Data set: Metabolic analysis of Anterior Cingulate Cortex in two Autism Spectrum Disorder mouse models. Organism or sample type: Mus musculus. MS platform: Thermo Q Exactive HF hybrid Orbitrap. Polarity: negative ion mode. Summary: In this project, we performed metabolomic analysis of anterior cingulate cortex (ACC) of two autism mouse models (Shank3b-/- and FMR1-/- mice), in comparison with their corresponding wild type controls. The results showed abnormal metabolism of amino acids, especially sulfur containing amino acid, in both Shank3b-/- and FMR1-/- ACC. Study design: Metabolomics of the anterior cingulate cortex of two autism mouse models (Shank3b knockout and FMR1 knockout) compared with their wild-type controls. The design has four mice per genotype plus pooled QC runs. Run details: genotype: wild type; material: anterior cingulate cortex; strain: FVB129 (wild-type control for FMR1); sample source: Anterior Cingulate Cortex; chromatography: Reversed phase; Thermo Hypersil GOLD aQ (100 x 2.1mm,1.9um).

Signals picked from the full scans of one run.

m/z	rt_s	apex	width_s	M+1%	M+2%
318.7782	768	1.2e5	85	-	-
223.1345	768	1.2e5	5	-	-
241.1815	768	5.0e5	3	14	-
249.1865	768	1.5e5	5	-	-
115.9270	768	1.2e5	4	-	-
333.2081	769	2.5e5	4	25	-
314.9397	769	8.5e5	4	17	108
318.9336	769	2.5e5	4	-	-
243.1971	769	1.8e5	4	-	-
116.9524	769	1.6e5	5	-	-
341.1800	770	4.0e5	13	24	-
315.2547	770	1.4e5	4	-	-
357.2077	770	1.2e5	3	-	-
274.8769	770	2.4e5	89	-	-
329.2343	770	1.9e5	7	-	-
261.1864	770	1.9e5	4	-	-
332.9316	770	1.4e5	4	-	-
330.9346	770	1.4e5	3	-	-
354.8914	770	1.0e5	5	-	-
350.8976	771	1.1e6	4	15	47
348.9006	771	8.6e5	4	14	-
306.9079	771	2.2e5	4	-	-
304.9108	771	1.8e5	4	-	-
308.9049	771	1.0e5	4	-	-
215.1658	772	4.9e5	4	14	-
115.9430	772	3.0e5	6	-	-
258.8653	772	1.3e5	65	-	-
319.0652	772	2.3e5	114	-	-
267.1971	773	3.8e5	3	17	-
115.9238	773	2.3e5	2	-	-
116.9330	773	1.4e5	8	-	-
317.7799	773	3.5e5	85	-	-
235.0393	773	3.2e5	144	-	-
353.1800	774	5.4e5	11	22	-
227.1659	774	4.0e5	3	12	-
357.2460	774	1.3e5	4	-	-
331.0459	775	1.4e5	110	-	-
375.2186	775	1.5e5	5	33	-
335.2235	775	1.1e6	5	22	-
359.2235	775	3.1e5	6	29	-
115.8995	775	2.3e5	2	-	-
116.9071	775	1.3e5	2	-	-
115.9444	776	2.6e5	5	-	-
183.1395	776	1.8e5	5	-	-
115.8981	777	2.8e5	3	-	-
325.1694	777	1.1e5	4	-	-
311.2236	777	9.3e5	7	19	-
417.2293	777	3.3e5	5	35	-
299.0271	777	1.2e5	5	-	-
320.0614	778	3.2e5	112	-	-
349.0564	779	1.5e5	86	-	-
327.1644	779	1.3e5	3	-	-
308.2239	779	1.4e5	22	-	-
243.1971	780	3.1e5	3	-	-
244.1382	780	1.7e5	3	-	-
291.1609	780	1.1e5	5	-	-
116.9325	780	1.5e5	4	-	-
115.9272	780	1.3e5	6	-	-
285.2078	780	6.7e5	4	20	-
176.0596	780	3.8e5	189	-	-
115.9162	780	1.5e5	13	-	-
333.2081	780	1.4e5	7	-	-
333.0393	780	1.1e5	68	-	-
115.8987	781	2.9e5	4	-	-
116.9057	781	1.6e5	7	-	-
229.1815	781	5.9e5	3	12	-
301.2392	781	1.2e5	4	-	-
315.1974	781	1.2e5	5	-	-
428.8747	781	1.1e5	5	-	-
281.2129	782	2.4e5	6	-	-
373.2029	782	1.5e5	4	-	-
283.2114	782	4.5e5	15	-	-
115.9430	782	2.5e5	2	-	-
307.1594	782	1.3e5	4	-	-
241.1815	783	7.4e5	4	15	-
287.2235	783	5.2e5	5	20	-
383.2209	783	1.6e5	15	-	-
281.1435	784	2.2e5	3	-	-
219.1760	784	1.3e5	7	-	-
313.1819	784	2.9e5	3	18	-
231.1397	784	1.2e5	4	-	-
115.9165	784	1.4e5	10	-	-
335.1915	785	1.1e5	4	-	-
255.1973	785	2.6e5	5	18	-
309.0379	785	1.6e5	92	-	-
265.0307	785	5.3e5	114	-	-
115.8991	786	2.5e5	4	-	-
116.9069	786	1.4e5	6	-	-
295.2286	786	2.8e5	4	24	-
291.1610	786	9.9e4	4	-	-
190.0752	786	3.6e5	100	-	-
177.0560	787	5.4e5	203	-	-
308.0414	787	2.7e5	109	-	-
191.0716	787	5.0e5	94	-	-
115.9164	787	1.2e5	5	-	-
264.0343	787	7.0e5	114	-	-
288.0352	787	3.0e5	111	-	-
374.2922	788	2.1e5	5	-	-
337.2393	788	1.1e5	6	-	-
415.2616	788	1.2e5	4	-	-
